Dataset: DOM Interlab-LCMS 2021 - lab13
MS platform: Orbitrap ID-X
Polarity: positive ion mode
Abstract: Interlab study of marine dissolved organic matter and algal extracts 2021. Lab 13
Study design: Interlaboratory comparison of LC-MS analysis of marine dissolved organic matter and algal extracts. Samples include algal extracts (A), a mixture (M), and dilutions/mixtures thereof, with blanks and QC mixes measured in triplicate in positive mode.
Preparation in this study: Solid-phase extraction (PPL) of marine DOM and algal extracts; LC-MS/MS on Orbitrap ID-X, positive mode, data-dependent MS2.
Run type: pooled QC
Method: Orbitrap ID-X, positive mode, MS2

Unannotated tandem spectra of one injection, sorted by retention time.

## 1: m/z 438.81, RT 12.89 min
strong (>30%): 239.39 89.15 133.22
medium (5-30%): 421.77 240.39 177.29 151.25
weak (<5%): 195.32 71.16 130.22 134.22

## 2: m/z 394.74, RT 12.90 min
strong (>30%): 195.32 89.15 133.22
medium (5-30%): 377.70 196.32 71.16 177.29
weak (<5%): 151.25 173.54 107.18 378.71 85.19 87.13 227.43

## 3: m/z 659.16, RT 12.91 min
strong (>30%): 89.15 133.22 459.74 659.16 177.29
medium (5-30%): 460.74 173.54 130.22 87.13 134.22 221.36 642.12 371.60
weak (<5%): 327.52 173.55 302.40 415.66 85.19 643.13 283.45 175.84 629.14 105.57 316.80 90.15 406.26

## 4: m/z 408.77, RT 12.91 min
strong (>30%): 195.32 89.15
medium (5-30%): 133.22 173.54 196.32 408.77 151.25 177.29 239.39 197.39
weak (<5%): 209.31 173.55 134.22 363.67 240.39 107.18 85.19 87.13 103.14 138.07 155.95 391.73

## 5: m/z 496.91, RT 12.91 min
strong (>30%): 283.46 89.15 133.22
medium (5-30%): 177.29 284.46 496.91 195.32
weak (<5%): 255.48 479.87 173.54 197.39 297.45 239.39 241.45 146.85 71.16 90.15 134.22 87.13 479.83 492.89 409.94 146.84 146.86 143.92 326.94 166.89 204.77

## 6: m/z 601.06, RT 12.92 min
strong (>30%): 89.15 133.22 601.06 584.02 415.67
medium (5-30%): 177.29 585.03 257.50 85.19 416.67 130.22 117.21 301.57 221.36 87.13 173.54
weak (<5%): 134.22 90.15 560.07 327.53 371.60 283.46

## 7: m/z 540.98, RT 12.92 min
strong (>30%): 327.53 89.15 133.22
medium (5-30%): 255.48 328.53 177.29 540.98 146.85 173.55 134.22 103.14 197.39 541.08
weak (<5%): 85.19 195.31 142.96 341.52 523.90 523.94 256.49 90.15 259.97 87.13 79.28 159.13 201.92

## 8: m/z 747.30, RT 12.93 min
strong (>30%): 89.15 133.22 747.31 547.88 173.54
medium (5-30%): 177.29 548.88 87.13 221.36 130.22 134.22
weak (<5%): 90.15 131.20 637.19 175.27 132.79 324.19 252.98 200.37 117.31 141.13 103.83 117.22

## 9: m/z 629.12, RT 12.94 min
strong (>30%): 89.15 133.22 415.67 255.48 173.55 629.12
medium (5-30%): 177.29 588.13 256.49 629.00 416.67 589.14 87.13 629.18 301.37 93.12 94.13 197.38 228.54 131.20 211.21 224.78 197.41 111.99 328.57 345.66

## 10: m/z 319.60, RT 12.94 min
strong (>30%): 279.37 278.49 89.15 166.25
medium (5-30%): 151.25 219.27 279.49 71.16 151.21 85.19 201.24
weak (<5%): 133.22 59.11 319.62 146.85 146.86 157.53 192.22 225.36 173.54 192.74

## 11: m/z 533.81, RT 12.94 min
strong (>30%): 533.81
medium (5-30%): 173.54 533.87
weak (<5%): 131.16 471.76 470.85 310.84 383.66 216.54 107.84 136.54 159.91 100.75 115.99 180.52 532.04 402.36 447.27 228.58 98.20 115.78 271.44 117.02 268.54 238.67

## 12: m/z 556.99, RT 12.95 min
strong (>30%): 89.15 133.22 539.95 556.99 371.60
medium (5-30%): 540.95 177.29 85.19 257.50 130.22 372.60 301.57 117.21 221.36 173.54
weak (<5%): 73.14 87.13 173.55 134.22 451.81

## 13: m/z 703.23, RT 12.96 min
strong (>30%): 89.15 133.22 503.81 703.23
medium (5-30%): 177.29 504.81 173.54 87.13 134.22
weak (<5%): 686.19 221.36 131.20 175.27 130.22 459.74 90.15 415.67 327.53 503.85 687.20 309.50 247.13 112.67

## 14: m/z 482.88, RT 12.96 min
strong (>30%): 283.46 89.15 133.22
medium (5-30%): 177.29 284.46 465.84 482.88 466.84
weak (<5%): 195.32 71.16 134.22 239.39 85.19 90.15

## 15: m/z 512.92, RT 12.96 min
strong (>30%): 89.15 133.22 495.88 327.53
medium (5-30%): 496.88 512.92 177.29 71.16 85.19 257.50 130.22 328.53 301.57 117.21 134.22 221.36
weak (<5%): 283.46 513.01 90.15 239.39

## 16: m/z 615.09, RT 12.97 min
strong (>30%): 89.15 415.67 133.22 615.09
medium (5-30%): 177.29 416.67 598.05 221.36 87.13
weak (<5%): 134.22 371.60 327.53 130.22 599.05 283.46 90.15 173.54 178.29 131.20 175.27 239.39

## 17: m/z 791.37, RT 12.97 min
strong (>30%): 133.22 591.94 89.15 791.37 592.95 177.29
medium (5-30%): 221.36 87.13 130.21 134.22 173.55 175.27 265.43
weak (<5%): 131.20 309.50 503.80 353.57 547.87 90.15 178.29 283.46 731.21 774.33 441.71 314.98 389.31

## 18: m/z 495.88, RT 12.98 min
strong (>30%): 283.46 89.15 133.22
medium (5-30%): 177.29 173.55 479.87 255.48 239.39 195.32
weak (<5%): 103.14 197.39 297.45 85.19 87.13 71.16 479.83 241.46 496.06 130.22 495.74 495.88 301.57

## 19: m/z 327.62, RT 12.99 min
strong (>30%): 71.13 72.12 283.56 89.16
medium (5-30%): 72.14 114.20 73.12 282.56 173.54 146.85 146.85 89.15 95.18 265.14 151.90 146.84
weak (<5%): 248.92 81.03 300.60 206.94 142.36 126.17 85.69

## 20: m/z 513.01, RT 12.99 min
strong (>30%): 89.15 133.22 327.53 495.88 512.92
medium (5-30%): 177.29 496.89 71.16 85.19 513.01 328.53 130.22 301.57 283.46 257.50 256.52 221.36 173.54
weak (<5%): 134.22 239.39

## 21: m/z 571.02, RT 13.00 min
strong (>30%): 371.60 89.15 133.22
medium (5-30%): 571.02 177.29 372.60 130.22 283.46 134.22 553.98
weak (<5%): 327.53 221.36 173.54 90.15 87.13 554.98 178.29 131.20

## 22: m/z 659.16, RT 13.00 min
strong (>30%): 89.15 133.22 459.73 659.16
medium (5-30%): 177.29 460.74 87.13 134.22 221.36 130.21
weak (<5%): 642.12 173.55 173.54 415.66 90.15 131.20 283.46 371.59 265.43 178.29 643.12 309.50

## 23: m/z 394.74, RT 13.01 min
strong (>30%): 195.32 89.15 133.22
medium (5-30%): 377.70 196.32 151.25 177.29
weak (<5%): 71.16 107.18 251.30 378.70 85.19

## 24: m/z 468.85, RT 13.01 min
strong (>30%): 89.15 451.81 133.22 283.46
medium (5-30%): 177.29 452.81 71.16 85.19 468.85 130.22 257.50 284.46 239.39
weak (<5%): 195.32 301.57 90.15 134.22 73.14 117.21 407.74

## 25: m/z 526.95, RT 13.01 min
strong (>30%): 327.53 133.22 89.15
medium (5-30%): 328.53 177.29 526.95 134.22 283.46 509.91
weak (<5%): 239.39 90.15 510.91 221.36 130.22 87.13

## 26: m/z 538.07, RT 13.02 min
strong (>30%): 282.56 281.57 538.07 299.60
medium (5-30%): 283.56 300.61

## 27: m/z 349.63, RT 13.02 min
strong (>30%): 151.25 349.63 89.15
medium (5-30%): 333.63 71.16 133.22 85.19 173.54
weak (<5%): 107.18 91.07 137.20 146.86 185.07 217.66 349.53 67.58 119.20 167.17 149.00 146.86 85.33 117.98

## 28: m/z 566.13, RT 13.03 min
strong (>30%): 311.62 283.56 282.56 310.62 328.67 281.57 300.61
medium (5-30%): 282.58 310.64 173.54 327.66 299.60 309.63 284.57 81.03 312.63 283.58 329.67 173.53 146.85 146.85 247.82 375.13 217.93 237.07 453.46 101.93 287.14 205.47

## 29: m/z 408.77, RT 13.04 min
strong (>30%): 195.32 89.15 133.22
medium (5-30%): 173.54 251.30 71.16 177.29 134.22 90.15 196.32 107.18 151.25 408.75 85.19
weak (<5%): 149.17 130.22 197.39 209.31 87.13 150.18 103.14 391.73 363.67 252.30

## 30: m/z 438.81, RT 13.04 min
strong (>30%): 239.39 89.15 133.22
medium (5-30%): 240.39 421.77 177.29 130.22
weak (<5%): 151.25 195.32 173.54 438.94 71.16

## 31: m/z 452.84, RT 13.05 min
strong (>30%): 239.39 89.15 133.22
medium (5-30%): 240.39 177.29 407.74 452.84
weak (<5%): 151.25 195.32 435.80 163.29 436.81 253.38 145.27 134.22 317.51 241.46 173.54 155.22 87.13

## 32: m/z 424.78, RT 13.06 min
strong (>30%): 407.74 89.15 239.39 133.22
medium (5-30%): 408.74 71.16 85.19 177.29 130.22 257.50 195.32 151.25 240.39
weak (<5%): 97.20 73.14 134.22 363.67 301.57 90.15

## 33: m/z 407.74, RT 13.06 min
strong (>30%): 89.15 195.32 133.22
medium (5-30%): 239.39 71.16 85.19 407.74 130.22 177.29 151.25 363.67 173.55 149.17
weak (<5%): 107.18 69.14 97.20 197.38 87.13 134.22 407.69

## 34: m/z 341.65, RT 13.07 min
strong (>30%): 341.60 86.15 103.19
medium (5-30%): 85.16 282.56 341.65 281.57 173.54 341.74
weak (<5%): 282.58 283.56 299.60 87.15

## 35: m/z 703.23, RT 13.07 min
strong (>30%): 89.15 133.22 505.82 504.81
medium (5-30%): 177.29 134.22 90.15 87.13 178.29 173.54 146.85 503.81 506.82 135.22 91.15 146.86 146.84
weak (<5%): 179.29 103.37 484.12 387.87 697.82 495.77 205.68 211.39 357.42 283.55 236.74 378.74 110.38 306.29 190.77 139.99 126.05 191.12 104.87

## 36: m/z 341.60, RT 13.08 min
strong (>30%): 341.60 86.15
medium (5-30%): 103.19 85.16 341.65 282.56 281.57 173.54
weak (<5%): 341.74 299.60 323.63 283.56 301.37

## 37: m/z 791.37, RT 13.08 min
strong (>30%): 133.22 89.15 592.95 173.54 177.29
medium (5-30%): 593.95 591.94 87.13 134.22 90.15 178.29 674.03 446.79 732.12 322.85 269.46 173.53 309.13 289.46 354.19 338.69 276.71 131.20 180.19 172.05 101.67 89.93

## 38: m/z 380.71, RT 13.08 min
strong (>30%): 89.15 363.67 195.32 133.22
medium (5-30%): 71.16 364.68 85.19 177.29 130.22 151.25 196.32 107.18
weak (<5%): 257.50 90.15 97.20 134.22 73.14 69.14

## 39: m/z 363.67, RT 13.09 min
strong (>30%): 89.15 133.22 195.32
medium (5-30%): 71.16 151.25 85.19 363.67 177.29 107.18
weak (<5%): 130.22 173.54 90.15 196.32 134.22 73.14 97.20

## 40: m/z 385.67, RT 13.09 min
strong (>30%): 385.67
medium (5-30%): 130.18 147.22 129.19 324.65
weak (<5%): 282.56 146.84 146.85 173.54 339.68 130.12 285.45 89.15 81.03 81.11 93.66 341.04 166.59 367.63 295.71 146.84 292.48 103.17 218.15 275.75 124.95 69.14 97.20
